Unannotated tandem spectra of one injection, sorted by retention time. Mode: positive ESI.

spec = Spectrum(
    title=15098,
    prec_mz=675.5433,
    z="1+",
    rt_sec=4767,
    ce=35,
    peak_list=[
    (266.328, 18),
    (433.948, 55),
    (490.312, 26),
    (535.705, 17),
    (589.014, 20),
    (629.652, 21),
    (648.121, 28),
    (657.937, 28),
    (658.540, 100),
    (666.734, 27)
]
)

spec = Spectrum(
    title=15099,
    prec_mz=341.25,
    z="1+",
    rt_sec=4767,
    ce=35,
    peak_list=[
    (247.280, 4),
    (305.313, 3),
    (323.278, 100)
]
)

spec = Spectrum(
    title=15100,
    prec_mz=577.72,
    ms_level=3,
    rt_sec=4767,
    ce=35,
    peak_list=[
    (177.243, 11),
    (190.892, 11),
    (219.406, 26),
    (237.192, 28),
    (238.846, 25),
    (247.258, 30),
    (265.257, 100),
    (267.319, 12),
    (275.662, 11),
    (321.360, 21)
]
)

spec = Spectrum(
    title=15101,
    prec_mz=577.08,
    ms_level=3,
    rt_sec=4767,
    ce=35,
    peak_list=[
    (158.614, 21),
    (177.055, 11),
    (191.217, 10),
    (227.211, 8),
    (236.898, 13),
    (238.703, 10),
    (247.264, 100),
    (265.247, 88),
    (266.488, 18),
    (295.087, 12)
]
)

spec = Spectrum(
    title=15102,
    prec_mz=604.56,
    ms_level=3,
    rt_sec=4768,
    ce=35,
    peak_list=[
    (229.978, 21),
    (247.350, 10),
    (248.119, 51),
    (265.144, 72),
    (266.272, 100),
    (304.260, 8),
    (321.085, 8),
    (322.427, 7),
    (339.281, 17),
    (530.636, 28)
]
)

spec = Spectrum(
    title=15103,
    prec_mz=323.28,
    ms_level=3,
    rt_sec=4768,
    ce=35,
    peak_list=[
    (106.972, 22),
    (152.963, 26),
    (155.129, 43),
    (162.964, 18),
    (183.222, 79),
    (191.176, 17),
    (245.227, 83),
    (247.278, 77),
    (267.040, 34),
    (305.181, 100)
]
)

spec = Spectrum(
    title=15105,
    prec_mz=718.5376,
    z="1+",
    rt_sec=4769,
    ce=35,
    peak_list=[
    (576.893, 10),
    (577.568, 100)
]
)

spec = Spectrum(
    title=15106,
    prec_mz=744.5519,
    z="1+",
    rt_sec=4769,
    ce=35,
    peak_list=[
    (603.549, 100)
]
)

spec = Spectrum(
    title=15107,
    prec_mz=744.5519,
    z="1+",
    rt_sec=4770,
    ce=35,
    peak_list=[
    (603.047, 4),
    (603.800, 43),
    (604.690, 100),
    (727.896, 3)
]
)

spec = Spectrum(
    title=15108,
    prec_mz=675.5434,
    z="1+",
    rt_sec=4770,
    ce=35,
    peak_list=[
    (336.308, 25),
    (364.315, 29),
    (365.419, 15),
    (480.029, 12),
    (483.090, 9),
    (531.851, 9),
    (541.590, 8),
    (565.586, 17),
    (590.577, 16),
    (657.419, 100)
]
)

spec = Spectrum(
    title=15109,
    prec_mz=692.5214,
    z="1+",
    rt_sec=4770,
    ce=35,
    peak_list=[
    (551.040, 22),
    (551.668, 100)
]
)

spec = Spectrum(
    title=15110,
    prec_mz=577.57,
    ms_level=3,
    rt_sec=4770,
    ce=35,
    peak_list=[
    (178.864, 5),
    (215.197, 5),
    (219.106, 7),
    (237.131, 19),
    (238.833, 26),
    (247.301, 15),
    (265.284, 100),
    (267.387, 7),
    (321.078, 16),
    (503.634, 17)
]
)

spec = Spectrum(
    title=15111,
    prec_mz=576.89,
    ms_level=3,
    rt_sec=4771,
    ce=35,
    peak_list=[
    (165.046, 11),
    (178.951, 10),
    (237.210, 10),
    (239.120, 23),
    (247.276, 16),
    (265.380, 100),
    (266.440, 11),
    (312.547, 8),
    (339.449, 9),
    (503.625, 22)
]
)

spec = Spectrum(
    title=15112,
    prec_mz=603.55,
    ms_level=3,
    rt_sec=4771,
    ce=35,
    peak_list=[
    (171.087, 11),
    (175.312, 7),
    (191.440, 7),
    (236.902, 13),
    (247.241, 15),
    (265.259, 95),
    (321.437, 27),
    (339.525, 100),
    (585.560, 10),
    (594.078, 6)
]
)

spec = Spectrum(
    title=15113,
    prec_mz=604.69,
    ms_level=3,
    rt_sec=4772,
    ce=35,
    peak_list=[
    (178.056, 8),
    (247.418, 32),
    (248.354, 26),
    (265.311, 100),
    (266.354, 49),
    (313.891, 16),
    (321.201, 6),
    (322.518, 52),
    (340.484, 45),
    (530.594, 32)
]
)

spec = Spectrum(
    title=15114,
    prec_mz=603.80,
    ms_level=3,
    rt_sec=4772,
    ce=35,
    peak_list=[
    (205.031, 24),
    (247.320, 20),
    (265.171, 95),
    (323.323, 20),
    (339.658, 28),
    (512.620, 100),
    (518.430, 21),
    (568.919, 18)
]
)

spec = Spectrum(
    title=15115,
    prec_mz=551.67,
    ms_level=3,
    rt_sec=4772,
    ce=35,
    peak_list=[
    (165.038, 23),
    (193.043, 30),
    (221.341, 100),
    (239.195, 88),
    (323.129, 12)
]
)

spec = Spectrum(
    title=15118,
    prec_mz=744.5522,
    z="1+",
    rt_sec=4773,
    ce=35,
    peak_list=[
    (603.548, 100)
]
)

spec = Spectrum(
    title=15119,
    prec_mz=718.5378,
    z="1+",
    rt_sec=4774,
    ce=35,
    peak_list=[
    (577.579, 100),
    (578.635, 67),
    (701.333, 3)
]
)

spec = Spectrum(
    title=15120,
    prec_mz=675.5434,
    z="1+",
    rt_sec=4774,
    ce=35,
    peak_list=[
    (230.258, 10),
    (339.169, 6),
    (347.145, 26),
    (401.280, 6),
    (539.327, 24),
    (551.375, 7),
    (596.095, 9),
    (631.163, 21),
    (639.432, 18),
    (657.450, 100)
]
)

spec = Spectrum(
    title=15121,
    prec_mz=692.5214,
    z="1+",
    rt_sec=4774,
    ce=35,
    peak_list=[
    (551.522, 100)
]
)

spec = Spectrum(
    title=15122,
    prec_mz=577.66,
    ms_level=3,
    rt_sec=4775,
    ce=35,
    peak_list=[
    (164.813, 7),
    (187.040, 8),
    (210.706, 7),
    (237.297, 18),
    (239.117, 63),
    (247.075, 14),
    (265.325, 100),
    (266.190, 6),
    (321.247, 22),
    (503.525, 21)
]
)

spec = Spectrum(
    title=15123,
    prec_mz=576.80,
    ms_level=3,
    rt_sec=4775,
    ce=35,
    peak_list=[
    (189.227, 7),
    (237.120, 16),
    (239.114, 69),
    (247.241, 36),
    (261.304, 8),
    (265.395, 100),
    (312.440, 14),
    (321.455, 17),
    (340.338, 8),
    (503.619, 24)
]
)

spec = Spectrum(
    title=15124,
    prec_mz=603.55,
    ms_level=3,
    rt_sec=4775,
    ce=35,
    peak_list=[
    (207.255, 11),
    (247.250, 17),
    (265.297, 100),
    (339.239, 6),
    (383.560, 6),
    (511.598, 24),
    (529.618, 35),
    (547.573, 7)
]
)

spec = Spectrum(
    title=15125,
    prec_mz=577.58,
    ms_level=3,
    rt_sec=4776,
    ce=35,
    peak_list=[
    (221.193, 11),
    (237.209, 19),
    (239.127, 40),
    (247.279, 26),
    (265.248, 100),
    (313.347, 10),
    (321.374, 10),
    (325.624, 9),
    (503.680, 36),
    (521.614, 7)
]
)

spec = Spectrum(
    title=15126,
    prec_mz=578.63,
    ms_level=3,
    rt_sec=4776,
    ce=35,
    peak_list=[
    (165.098, 9),
    (196.106, 10),
    (237.202, 12),
    (239.142, 7),
    (240.185, 27),
    (247.189, 43),
    (265.280, 100),
    (266.310, 27),
    (485.631, 18),
    (504.066, 31)
]
)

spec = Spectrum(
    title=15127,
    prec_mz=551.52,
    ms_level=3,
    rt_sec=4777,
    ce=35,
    peak_list=[
    (211.069, 22),
    (221.132, 31),
    (239.048, 100),
    (257.196, 16),
    (267.246, 65),
    (268.385, 14),
    (295.376, 52),
    (297.435, 25),
    (313.052, 24),
    (341.436, 16)
]
)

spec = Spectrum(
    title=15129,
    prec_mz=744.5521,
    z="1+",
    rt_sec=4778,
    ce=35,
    peak_list=[
    (603.520, 100)
]
)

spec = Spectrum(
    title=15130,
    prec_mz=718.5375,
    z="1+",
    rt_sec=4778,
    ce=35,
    peak_list=[
    (577.506, 100),
    (578.548, 62)
]
)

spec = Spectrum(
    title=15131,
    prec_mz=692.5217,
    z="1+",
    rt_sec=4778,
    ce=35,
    peak_list=[
    (549.984, 3),
    (551.575, 100)
]
)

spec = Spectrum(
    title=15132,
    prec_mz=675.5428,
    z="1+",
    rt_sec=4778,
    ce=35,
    peak_list=[
    (399.411, 7),
    (469.366, 6),
    (489.584, 12),
    (509.347, 12),
    (579.331, 7),
    (583.427, 8),
    (594.931, 7),
    (641.618, 20),
    (656.570, 11),
    (657.495, 100)
]
)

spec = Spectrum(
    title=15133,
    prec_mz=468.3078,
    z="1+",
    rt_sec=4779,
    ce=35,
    peak_list=[
    (184.016, 16),
    (450.380, 100)
]
)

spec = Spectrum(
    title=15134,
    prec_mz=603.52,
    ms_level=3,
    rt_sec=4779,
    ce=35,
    peak_list=[
    (245.062, 10),
    (247.201, 9),
    (265.341, 100),
    (285.411, 5),
    (321.310, 18),
    (339.374, 62),
    (511.912, 6),
    (529.742, 15)
]
)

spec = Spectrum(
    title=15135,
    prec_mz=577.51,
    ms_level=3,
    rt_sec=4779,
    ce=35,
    peak_list=[
    (237.311, 12),
    (239.097, 86),
    (247.271, 73),
    (253.034, 6),
    (257.047, 12),
    (265.240, 100),
    (303.452, 6),
    (321.409, 14),
    (485.668, 26),
    (503.447, 17)
]
)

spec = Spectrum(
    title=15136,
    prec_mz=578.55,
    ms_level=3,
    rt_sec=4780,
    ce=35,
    peak_list=[
    (191.088, 5),
    (205.183, 7),
    (237.149, 15),
    (239.167, 29),
    (247.285, 14),
    (265.360, 100),
    (266.301, 6),
    (313.514, 5),
    (321.362, 13),
    (503.491, 15)
]
)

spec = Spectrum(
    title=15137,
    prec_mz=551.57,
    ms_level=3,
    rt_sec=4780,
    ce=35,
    peak_list=[
    (179.191, 31),
    (211.061, 31),
    (220.726, 5),
    (237.279, 33),
    (239.149, 100),
    (285.265, 22),
    (294.501, 15),
    (295.532, 32),
    (314.258, 8),
    (333.048, 4)
]
)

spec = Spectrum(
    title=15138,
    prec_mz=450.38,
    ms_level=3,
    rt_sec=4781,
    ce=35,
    peak_list=[
    (255.355, 5),
    (267.354, 9),
    (391.224, 100)
]
)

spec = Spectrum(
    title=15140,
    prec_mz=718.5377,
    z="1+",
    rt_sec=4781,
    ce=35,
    peak_list=[
    (577.567, 100),
    (578.590, 37)
]
)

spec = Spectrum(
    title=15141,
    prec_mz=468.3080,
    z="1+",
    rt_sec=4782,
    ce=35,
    peak_list=[
    (184.074, 17),
    (450.432, 100),
    (459.537, 3)
]
)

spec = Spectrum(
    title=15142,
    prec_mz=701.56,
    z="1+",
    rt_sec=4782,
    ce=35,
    peak_list=[
    (266.314, 7),
    (338.405, 19),
    (364.330, 100),
    (365.396, 21),
    (444.089, 2),
    (576.459, 5),
    (683.470, 25)
]
)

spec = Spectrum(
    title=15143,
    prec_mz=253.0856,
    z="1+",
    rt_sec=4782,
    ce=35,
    peak_list=[
    (113.862, 9),
    (141.089, 34),
    (150.994, 100),
    (197.190, 39),
    (210.953, 24),
    (217.171, 17),
    (225.175, 10),
    (235.121, 48),
    (237.751, 33),
    (251.139, 11)
]
)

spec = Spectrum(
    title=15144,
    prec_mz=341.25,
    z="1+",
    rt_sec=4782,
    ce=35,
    peak_list=[
    (161.084, 3),
    (203.060, 2),
    (247.282, 5),
    (305.248, 2),
    (323.330, 100)
]
)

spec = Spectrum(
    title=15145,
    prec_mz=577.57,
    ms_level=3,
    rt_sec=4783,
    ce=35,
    peak_list=[
    (163.086, 4),
    (221.178, 21),
    (237.178, 10),
    (239.256, 27),
    (247.199, 37),
    (257.466, 8),
    (265.260, 100),
    (275.179, 5),
    (321.601, 16),
    (503.553, 61)
]
)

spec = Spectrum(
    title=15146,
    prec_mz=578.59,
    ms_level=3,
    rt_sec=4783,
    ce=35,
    peak_list=[
    (163.243, 14),
    (177.035, 21),
    (219.366, 18),
    (239.115, 50),
    (240.243, 27),
    (247.102, 31),
    (265.234, 100),
    (297.220, 19),
    (321.459, 14),
    (503.611, 23)
]
)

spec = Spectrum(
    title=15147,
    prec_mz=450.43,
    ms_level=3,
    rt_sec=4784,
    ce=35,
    peak_list=[
    (162.771, 4),
    (255.203, 9),
    (267.363, 3),
    (391.294, 100)
]
)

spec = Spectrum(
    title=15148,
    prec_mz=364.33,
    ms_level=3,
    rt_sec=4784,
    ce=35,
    peak_list=[
    (266.283, 100)
]
)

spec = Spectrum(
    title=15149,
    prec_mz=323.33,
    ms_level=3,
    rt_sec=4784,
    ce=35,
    peak_list=[
    (135.157, 11),
    (149.044, 23),
    (169.065, 28),
    (171.097, 12),
    (183.041, 20),
    (245.158, 24),
    (247.263, 20),
    (281.280, 18),
    (287.424, 14),
    (305.314, 100)
]
)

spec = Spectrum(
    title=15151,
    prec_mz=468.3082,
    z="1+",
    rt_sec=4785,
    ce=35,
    peak_list=[
    (184.032, 15),
    (450.390, 100)
]
)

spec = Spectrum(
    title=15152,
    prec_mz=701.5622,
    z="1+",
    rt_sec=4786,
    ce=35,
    peak_list=[
    (267.332, 4),
    (337.350, 18),
    (338.363, 14),
    (364.391, 100),
    (365.439, 38),
    (411.131, 2),
    (682.760, 6),
    (683.577, 10),
    (684.268, 10)
]
)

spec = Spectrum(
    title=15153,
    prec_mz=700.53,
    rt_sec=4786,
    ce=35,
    peak_list=[
    (337.360, 21),
    (362.245, 2),
    (364.363, 100),
    (559.698, 4),
    (609.188, 2),
    (670.768, 4),
    (682.887, 17)
]
)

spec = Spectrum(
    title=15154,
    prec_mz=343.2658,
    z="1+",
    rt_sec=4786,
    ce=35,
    peak_list=[
    (307.273, 3),
    (325.269, 100)
]
)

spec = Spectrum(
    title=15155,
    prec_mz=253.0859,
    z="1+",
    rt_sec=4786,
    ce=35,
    peak_list=[
    (127.006, 10),
    (135.127, 8),
    (151.043, 100),
    (152.031, 6),
    (176.997, 10),
    (197.072, 9),
    (217.133, 8),
    (225.208, 7),
    (235.201, 66),
    (239.152, 7)
]
)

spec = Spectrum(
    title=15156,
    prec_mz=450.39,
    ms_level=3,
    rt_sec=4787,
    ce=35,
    peak_list=[
    (162.902, 3),
    (255.200, 3),
    (391.297, 100)
]
)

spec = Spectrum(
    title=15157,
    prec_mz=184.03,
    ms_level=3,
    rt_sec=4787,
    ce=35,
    peak_list=[
    (85.965, 100),
    (86.704, 7),
    (104.224, 2),
    (124.946, 36),
    (165.871, 4)
]
)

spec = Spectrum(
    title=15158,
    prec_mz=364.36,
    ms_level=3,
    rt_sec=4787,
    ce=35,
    peak_list=[
    (266.323, 100)
]
)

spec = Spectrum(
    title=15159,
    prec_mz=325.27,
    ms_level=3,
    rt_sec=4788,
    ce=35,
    peak_list=[
    (128.801, 8),
    (130.820, 8),
    (143.007, 12),
    (154.978, 8),
    (166.886, 7),
    (171.054, 9),
    (223.108, 7),
    (247.242, 40),
    (279.114, 9),
    (307.301, 100)
]
)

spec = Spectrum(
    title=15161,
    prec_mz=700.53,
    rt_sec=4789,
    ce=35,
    peak_list=[
    (337.313, 22),
    (364.372, 100),
    (559.323, 2),
    (575.593, 2),
    (682.619, 14),
    (683.481, 7)
]
)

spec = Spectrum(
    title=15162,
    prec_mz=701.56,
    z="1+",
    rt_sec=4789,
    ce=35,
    peak_list=[
    (220.967, 4),
    (337.359, 23),
    (338.278, 6),
    (364.323, 100),
    (365.401, 45),
    (576.491, 8),
    (666.330, 5),
    (683.061, 16),
    (683.701, 28),
    (684.413, 7)
]
)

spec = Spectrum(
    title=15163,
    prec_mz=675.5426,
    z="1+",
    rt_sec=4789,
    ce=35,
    peak_list=[
    (361.375, 23),
    (515.450, 46),
    (535.658, 41),
    (545.215, 23),
    (550.344, 22),
    (614.493, 27),
    (626.233, 45),
    (640.244, 27),
    (657.776, 49),
    (658.691, 100)
]
)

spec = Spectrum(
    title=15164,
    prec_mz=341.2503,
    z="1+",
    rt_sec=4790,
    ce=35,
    peak_list=[
    (135.010, 2),
    (231.161, 3),
    (323.255, 100)
]
)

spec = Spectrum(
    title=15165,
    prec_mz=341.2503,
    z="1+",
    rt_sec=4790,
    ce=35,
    peak_list=[
    (307.348, 3),
    (325.248, 100)
]
)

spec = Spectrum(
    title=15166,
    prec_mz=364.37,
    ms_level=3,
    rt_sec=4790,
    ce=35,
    peak_list=[
    (266.387, 100)
]
)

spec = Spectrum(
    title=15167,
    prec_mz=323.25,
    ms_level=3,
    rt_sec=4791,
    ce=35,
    peak_list=[
    (155.076, 22),
    (169.029, 27),
    (183.061, 41),
    (205.121, 17),
    (239.253, 15),
    (245.264, 35),
    (247.211, 25),
    (253.393, 15),
    (287.430, 22),
    (305.288, 100)
]
)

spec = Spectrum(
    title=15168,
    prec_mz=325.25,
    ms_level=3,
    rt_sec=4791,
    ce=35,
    peak_list=[
    (123.028, 7),
    (151.064, 8),
    (196.976, 8),
    (225.118, 13),
    (237.111, 8),
    (247.261, 33),
    (279.038, 7),
    (283.113, 7),
    (289.401, 10),
    (307.231, 100)
]
)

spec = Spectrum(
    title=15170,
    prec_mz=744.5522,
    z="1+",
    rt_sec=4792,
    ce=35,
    peak_list=[
    (508.297, 2),
    (603.819, 20),
    (604.630, 100)
]
)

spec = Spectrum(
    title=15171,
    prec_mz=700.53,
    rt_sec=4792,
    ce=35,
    peak_list=[
    (266.285, 7),
    (337.382, 18),
    (364.375, 100),
    (682.495, 13),
    (683.338, 5)
]
)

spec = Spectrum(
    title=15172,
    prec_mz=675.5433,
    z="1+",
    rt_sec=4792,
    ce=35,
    peak_list=[
    (358.807, 19),
    (461.891, 16),
    (475.668, 18),
    (588.475, 49),
    (658.601, 14),
    (668.058, 64),
    (668.709, 100)
]
)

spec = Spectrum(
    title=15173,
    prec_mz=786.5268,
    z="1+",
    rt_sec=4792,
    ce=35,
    peak_list=[
    (601.519, 100),
    (688.685, 2)
]
)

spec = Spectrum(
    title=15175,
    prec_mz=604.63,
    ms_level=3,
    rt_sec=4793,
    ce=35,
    peak_list=[
    (178.057, 39),
    (248.077, 50),
    (265.344, 100),
    (266.206, 35),
    (321.096, 18),
    (339.352, 14),
    (344.551, 27),
    (431.273, 9),
    (494.199, 46),
    (530.719, 20)
]
)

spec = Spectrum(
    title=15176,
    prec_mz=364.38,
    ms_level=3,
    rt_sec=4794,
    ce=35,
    peak_list=[
    (266.360, 100)
]
)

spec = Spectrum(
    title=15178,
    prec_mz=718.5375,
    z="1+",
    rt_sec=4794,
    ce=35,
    peak_list=[
    (576.850, 13),
    (577.589, 100)
]
)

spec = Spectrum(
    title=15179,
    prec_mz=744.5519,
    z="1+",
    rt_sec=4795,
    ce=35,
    peak_list=[
    (603.829, 20),
    (604.677, 100)
]
)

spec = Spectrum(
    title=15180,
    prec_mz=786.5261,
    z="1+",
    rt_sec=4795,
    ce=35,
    peak_list=[
    (601.539, 100),
    (620.723, 2),
    (747.447, 3),
    (760.020, 5),
    (767.833, 3)
]
)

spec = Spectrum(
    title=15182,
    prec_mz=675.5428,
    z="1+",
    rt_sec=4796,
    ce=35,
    peak_list=[
    (338.003, 9),
    (366.438, 18),
    (515.513, 100),
    (535.544, 10),
    (595.292, 9),
    (615.481, 9),
    (641.301, 21),
    (657.255, 11),
    (658.419, 56),
    (659.288, 19)
]
)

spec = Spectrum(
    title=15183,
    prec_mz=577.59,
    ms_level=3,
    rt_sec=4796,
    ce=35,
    peak_list=[
    (215.187, 10),
    (239.097, 50),
    (247.434, 22),
    (251.320, 11),
    (265.258, 100),
    (313.308, 23),
    (321.181, 47),
    (385.051, 11),
    (503.558, 40),
    (520.660, 7)
]
)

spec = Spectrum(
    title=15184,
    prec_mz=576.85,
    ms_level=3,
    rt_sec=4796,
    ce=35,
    peak_list=[
    (221.305, 6),
    (237.165, 11),
    (239.237, 34),
    (247.299, 13),
    (265.265, 100),
    (285.274, 9),
    (319.149, 7),
    (321.347, 8),
    (503.543, 8),
    (520.992, 10)
]
)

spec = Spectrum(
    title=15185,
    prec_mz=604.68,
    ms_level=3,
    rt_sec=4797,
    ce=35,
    peak_list=[
    (178.098, 13),
    (247.353, 36),
    (248.381, 21),
    (265.305, 32),
    (266.239, 100),
    (322.452, 46),
    (339.238, 38),
    (340.554, 32),
    (502.788, 7)
]
)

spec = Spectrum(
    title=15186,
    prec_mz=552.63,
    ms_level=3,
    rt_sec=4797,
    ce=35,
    peak_list=[
    (221.577, 18),
    (225.583, 37),
    (249.011, 43),
    (411.342, 100)
]
)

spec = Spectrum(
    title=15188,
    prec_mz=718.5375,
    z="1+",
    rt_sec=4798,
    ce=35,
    peak_list=[
    (576.444, 5),
    (577.601, 100)
]
)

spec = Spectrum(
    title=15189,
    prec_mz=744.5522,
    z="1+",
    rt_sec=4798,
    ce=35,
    peak_list=[
    (603.592, 100)
]
)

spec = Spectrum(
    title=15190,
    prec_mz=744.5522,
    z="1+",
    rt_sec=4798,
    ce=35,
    peak_list=[
    (422.124, 2),
    (603.730, 16),
    (604.592, 100)
]
)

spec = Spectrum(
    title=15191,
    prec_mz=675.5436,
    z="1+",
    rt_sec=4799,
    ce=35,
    peak_list=[
    (233.139, 6),
    (505.973, 10),
    (527.430, 7),
    (532.236, 8),
    (578.378, 6),
    (587.557, 10),
    (597.552, 11),
    (631.527, 5),
    (656.999, 10),
    (657.610, 100)
]
)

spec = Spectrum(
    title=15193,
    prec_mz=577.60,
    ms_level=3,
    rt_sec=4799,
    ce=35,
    peak_list=[
    (195.242, 7),
    (219.418, 8),
    (237.339, 16),
    (239.139, 40),
    (247.225, 14),
    (265.299, 100),
    (311.177, 9),
    (340.512, 7),
    (485.614, 5),
    (503.666, 15)
]
)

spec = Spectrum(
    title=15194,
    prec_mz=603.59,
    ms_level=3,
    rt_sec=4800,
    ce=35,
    peak_list=[
    (209.002, 36),
    (247.365, 98),
    (265.513, 100),
    (314.406, 68)
]
)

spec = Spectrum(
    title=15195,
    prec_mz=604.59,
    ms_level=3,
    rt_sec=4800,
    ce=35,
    peak_list=[
    (247.253, 8),
    (265.337, 100),
    (266.371, 93),
    (304.256, 17),
    (321.526, 8),
    (339.514, 15),
    (340.530, 34),
    (373.748, 10),
    (530.582, 41),
    (548.520, 14)
]
)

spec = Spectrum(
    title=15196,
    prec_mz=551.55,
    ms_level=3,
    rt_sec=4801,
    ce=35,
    peak_list=[
    (191.611, 8),
    (210.951, 5),
    (221.380, 5),
    (238.965, 100),
    (267.337, 22)
]
)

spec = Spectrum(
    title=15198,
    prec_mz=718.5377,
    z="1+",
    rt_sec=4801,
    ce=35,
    peak_list=[
    (577.062, 18),
    (577.667, 100)
]
)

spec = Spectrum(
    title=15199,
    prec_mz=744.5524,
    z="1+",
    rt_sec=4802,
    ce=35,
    peak_list=[
    (603.536, 100)
]
)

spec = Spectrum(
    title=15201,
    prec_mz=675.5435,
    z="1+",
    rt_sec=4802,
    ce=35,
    peak_list=[
    (403.463, 19),
    (524.292, 17),
    (555.490, 22),
    (589.897, 20),
    (593.478, 28),
    (600.387, 76),
    (627.621, 19),
    (632.295, 31),
    (639.105, 19),
    (657.354, 100)
]
)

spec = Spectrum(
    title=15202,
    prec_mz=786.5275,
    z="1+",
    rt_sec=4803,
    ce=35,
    peak_list=[
    (601.522, 100),
    (691.589, 2),
    (709.079, 3),
    (768.561, 2)
]
)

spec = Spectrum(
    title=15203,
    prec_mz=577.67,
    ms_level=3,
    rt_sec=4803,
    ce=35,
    peak_list=[
    (237.380, 33),
    (238.225, 20),
    (239.301, 20),
    (247.294, 72),
    (265.091, 100),
    (285.089, 23),
    (313.388, 26),
    (320.645, 13),
    (521.355, 16),
    (559.529, 13)
]
)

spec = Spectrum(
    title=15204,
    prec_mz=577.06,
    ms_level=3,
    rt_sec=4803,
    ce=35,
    peak_list=[
    (181.297, 12),
    (239.063, 35),
    (247.228, 37),
    (265.207, 100),
    (295.304, 9),
    (297.573, 4),
    (321.362, 17),
    (326.402, 4),
    (340.270, 4),
    (503.495, 32)
]
)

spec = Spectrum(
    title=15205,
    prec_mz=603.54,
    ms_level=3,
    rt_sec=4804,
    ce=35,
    peak_list=[
    (205.210, 10),
    (223.226, 14),
    (233.579, 7),
    (247.291, 36),
    (265.313, 100),
    (303.428, 18),
    (321.430, 10),
    (323.268, 14),
    (339.359, 72),
    (529.448, 31)
]
)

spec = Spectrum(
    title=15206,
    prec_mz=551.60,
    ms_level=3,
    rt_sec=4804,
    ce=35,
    peak_list=[
    (165.120, 10),
    (179.000, 4),
    (196.756, 5),
    (211.138, 51),
    (220.912, 20),
    (237.323, 10),
    (239.105, 100),
    (265.341, 8),
    (267.098, 27),
    (297.370, 10)
]
)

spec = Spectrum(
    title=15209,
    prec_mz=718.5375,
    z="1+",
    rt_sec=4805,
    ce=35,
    peak_list=[
    (577.546, 100),
    (578.556, 26)
]
)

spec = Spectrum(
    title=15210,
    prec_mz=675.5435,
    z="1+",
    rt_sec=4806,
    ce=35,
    peak_list=[
    (263.762, 9),
    (328.947, 7),
    (358.126, 7),
    (360.820, 11),
    (424.909, 32),
    (460.094, 11),
    (572.057, 26),
    (587.245, 14),
    (625.351, 20),
    (657.608, 100)
]
)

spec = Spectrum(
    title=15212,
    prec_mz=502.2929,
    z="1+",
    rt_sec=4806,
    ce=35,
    peak_list=[
    (287.317, 7),
    (330.355, 2),
    (361.395, 43),
    (441.352, 10),
    (484.192, 100)
]
)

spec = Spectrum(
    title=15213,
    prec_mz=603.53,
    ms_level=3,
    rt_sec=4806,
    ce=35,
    peak_list=[
    (191.078, 6),
    (237.388, 6),
    (247.263, 15),
    (251.196, 5),
    (263.369, 6),
    (265.378, 100),
    (303.521, 4),
    (321.303, 14),
    (339.465, 20),
    (529.596, 26)
]
)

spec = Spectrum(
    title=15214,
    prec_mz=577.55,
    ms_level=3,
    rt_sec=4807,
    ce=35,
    peak_list=[
    (165.388, 36),
    (220.889, 13),
    (237.278, 20),
    (247.206, 38),
    (265.298, 100),
    (303.391, 8),
    (321.216, 11),
    (325.489, 18),
    (503.769, 60),
    (521.435, 19)
]
)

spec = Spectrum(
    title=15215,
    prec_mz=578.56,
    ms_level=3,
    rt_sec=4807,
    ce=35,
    peak_list=[
    (239.085, 31),
    (239.900, 14),
    (247.342, 56),
    (248.379, 19),
    (265.353, 100),
    (266.451, 44),
    (313.357, 14),
    (341.818, 13),
    (391.440, 14),
    (503.536, 25)
]
)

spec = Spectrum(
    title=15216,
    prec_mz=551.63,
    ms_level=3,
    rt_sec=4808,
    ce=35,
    peak_list=[
    (209.060, 11),
    (211.033, 16),
    (239.192, 100),
    (294.918, 6),
    (315.425, 2),
    (341.516, 15)
]
)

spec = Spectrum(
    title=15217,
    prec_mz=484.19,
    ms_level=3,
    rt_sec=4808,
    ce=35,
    peak_list=[
    (159.581, 10),
    (185.221, 6),
    (202.994, 8),
    (269.351, 70),
    (287.279, 76),
    (330.359, 8),
    (441.402, 100),
    (443.092, 8),
    (455.362, 6),
    (466.269, 9)
]
)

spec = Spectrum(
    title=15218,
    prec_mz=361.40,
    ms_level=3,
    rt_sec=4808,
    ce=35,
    peak_list=[
    (117.075, 14),
    (143.157, 14),
    (171.095, 18),
    (189.129, 22),
    (203.310, 21),
    (245.218, 28),
    (269.370, 100),
    (271.222, 12),
    (287.086, 22),
    (287.732, 15)
]
)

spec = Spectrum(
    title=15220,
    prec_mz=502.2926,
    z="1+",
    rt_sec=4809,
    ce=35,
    peak_list=[
    (269.247, 4),
    (287.324, 7),
    (330.327, 4),
    (361.377, 52),
    (441.386, 12),
    (459.411, 3),
    (484.214, 100)
]
)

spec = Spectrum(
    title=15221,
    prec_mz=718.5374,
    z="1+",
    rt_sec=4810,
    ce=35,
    peak_list=[
    (577.568, 100),
    (578.579, 80)
]
)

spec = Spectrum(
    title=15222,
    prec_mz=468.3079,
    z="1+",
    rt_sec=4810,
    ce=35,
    peak_list=[
    (184.040, 19),
    (449.883, 4),
    (450.485, 100)
]
)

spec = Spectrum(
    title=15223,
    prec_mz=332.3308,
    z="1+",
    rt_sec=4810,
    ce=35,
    peak_list=[
    (228.162, 3),
    (240.276, 100),
    (313.982, 3)
]
)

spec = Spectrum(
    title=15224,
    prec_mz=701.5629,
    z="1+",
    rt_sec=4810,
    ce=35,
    peak_list=[
    (267.308, 4),
    (337.237, 18),
    (338.280, 13),
    (364.317, 100),
    (365.371, 27),
    (677.789, 3),
    (683.338, 12),
    (684.034, 7)
]
)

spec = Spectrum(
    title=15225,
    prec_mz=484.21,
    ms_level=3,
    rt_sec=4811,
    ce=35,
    peak_list=[
    (245.439, 6),
    (269.282, 22),
    (278.575, 5),
    (287.387, 79),
    (312.761, 4),
    (330.335, 24),
    (343.192, 5),
    (404.497, 7),
    (441.266, 100),
    (441.875, 10)
]
)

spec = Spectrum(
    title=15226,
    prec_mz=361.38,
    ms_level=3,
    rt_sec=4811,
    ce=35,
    peak_list=[
    (161.246, 15),
    (173.037, 21),
    (175.165, 23),
    (185.109, 14),
    (201.077, 26),
    (203.117, 35),
    (241.325, 29),
    (269.273, 100),
    (283.471, 13),
    (287.300, 36)
]
)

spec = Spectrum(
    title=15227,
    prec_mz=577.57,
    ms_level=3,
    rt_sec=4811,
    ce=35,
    peak_list=[
    (163.458, 15),
    (220.928, 9),
    (237.114, 17),
    (239.026, 31),
    (245.350, 13),
    (247.240, 15),
    (265.236, 100),
    (314.404, 10),
    (321.522, 27),
    (503.397, 14)
]
)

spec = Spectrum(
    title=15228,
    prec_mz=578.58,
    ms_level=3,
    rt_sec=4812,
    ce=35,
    peak_list=[
    (221.176, 10),
    (233.470, 8),
    (237.173, 30),
    (238.283, 14),
    (239.153, 45),
    (247.333, 20),
    (265.161, 100),
    (321.510, 17),
    (357.993, 17),
    (503.687, 22)
]
)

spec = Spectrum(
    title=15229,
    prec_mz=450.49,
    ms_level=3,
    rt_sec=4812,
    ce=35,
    peak_list=[
    (162.971, 2),
    (255.359, 9),
    (391.307, 100),
    (441.554, 2)
]
)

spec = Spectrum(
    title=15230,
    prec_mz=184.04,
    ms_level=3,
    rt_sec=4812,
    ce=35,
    peak_list=[
    (59.760, 9),
    (85.993, 100),
    (103.915, 42),
    (124.921, 39),
    (166.156, 23)
]
)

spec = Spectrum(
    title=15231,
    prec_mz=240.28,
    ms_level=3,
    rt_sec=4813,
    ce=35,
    peak_list=[
    (68.966, 100)
]
)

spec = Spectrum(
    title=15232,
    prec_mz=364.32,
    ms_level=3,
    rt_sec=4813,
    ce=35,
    peak_list=[
    (266.300, 100),
    (267.214, 5)
]
)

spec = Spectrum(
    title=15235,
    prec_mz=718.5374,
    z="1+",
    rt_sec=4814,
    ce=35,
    peak_list=[
    (577.528, 100),
    (578.563, 64)
]
)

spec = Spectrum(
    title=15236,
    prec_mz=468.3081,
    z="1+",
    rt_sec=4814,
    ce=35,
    peak_list=[
    (183.988, 20),
    (450.476, 100)
]
)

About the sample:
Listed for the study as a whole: food metagenome, blank sample
MS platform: LTQ-FT (Thermo Fisher Scientific)
This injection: organism: food metagenome; food: Cheeses (processed)
Study: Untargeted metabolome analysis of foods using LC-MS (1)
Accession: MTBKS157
